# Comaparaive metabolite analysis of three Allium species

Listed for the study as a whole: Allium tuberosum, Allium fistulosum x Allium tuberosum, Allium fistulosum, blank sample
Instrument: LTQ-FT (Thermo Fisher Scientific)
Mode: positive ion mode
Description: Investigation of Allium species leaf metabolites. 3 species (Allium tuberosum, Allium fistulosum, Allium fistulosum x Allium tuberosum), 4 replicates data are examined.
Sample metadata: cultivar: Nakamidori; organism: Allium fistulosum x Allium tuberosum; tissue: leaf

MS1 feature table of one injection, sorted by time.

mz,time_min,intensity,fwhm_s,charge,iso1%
610.294,39.10,3.7e4,28,-,-
308.000,39.10,2.8e4,10,-,-
963.048,39.10,1.8e4,21,-,-
612.289,39.10,1.5e4,35,-,-
810.935,39.13,4.4e4,8,-,-
610.305,39.13,1.7e4,242,-,-
615.405,39.16,8.9e4,15,1,41
539.622,39.16,1.9e4,28,-,-
224.012,39.18,6.5e4,35,-,-
480.157,39.18,4.0e4,165,-,-
308.000,39.18,2.5e4,10,-,-
464.133,39.21,3.8e4,15,-,-
391.285,39.24,2.0e4,30,-,-
376.031,39.27,2.7e4,32,-,-
578.311,39.27,2.3e4,73,-,-
811.384,39.27,1.5e4,124,-,-
215.850,39.27,1.4e4,19,-,-
810.434,39.30,5.5e4,250,-,-
142.097,39.30,2.8e4,21,-,-
309.998,39.33,2.4e4,30,-,-
810.878,39.36,3.0e4,51,-,-
597.304,39.39,2.7e4,15,-,-
465.127,39.42,3.7e4,60,-,-
308.000,39.45,2.7e4,11,-,-
818.914,39.45,1.9e4,30,-,-
215.849,39.45,1.6e4,16,-,-
775.536,39.45,1.4e4,60,-,-
390.112,39.48,9.4e4,171,-,-
1118.690,39.48,1.3e4,23,-,-
540.605,39.51,2.7e4,8,-,-
330.337,39.51,2.4e4,8,-,-
538.149,39.54,2.2e4,56,-,-
317.090,39.58,8.5e4,173,-,-
489.037,39.58,2.8e4,93,-,-
359.744,39.58,1.5e4,16,-,-
224.012,39.61,6.4e4,18,-,-
241.143,39.61,4.6e4,12,-,-
610.294,39.61,3.4e4,28,-,-
359.749,39.61,1.7e4,21,-,-
266.233,39.64,2.7e4,60,-,-
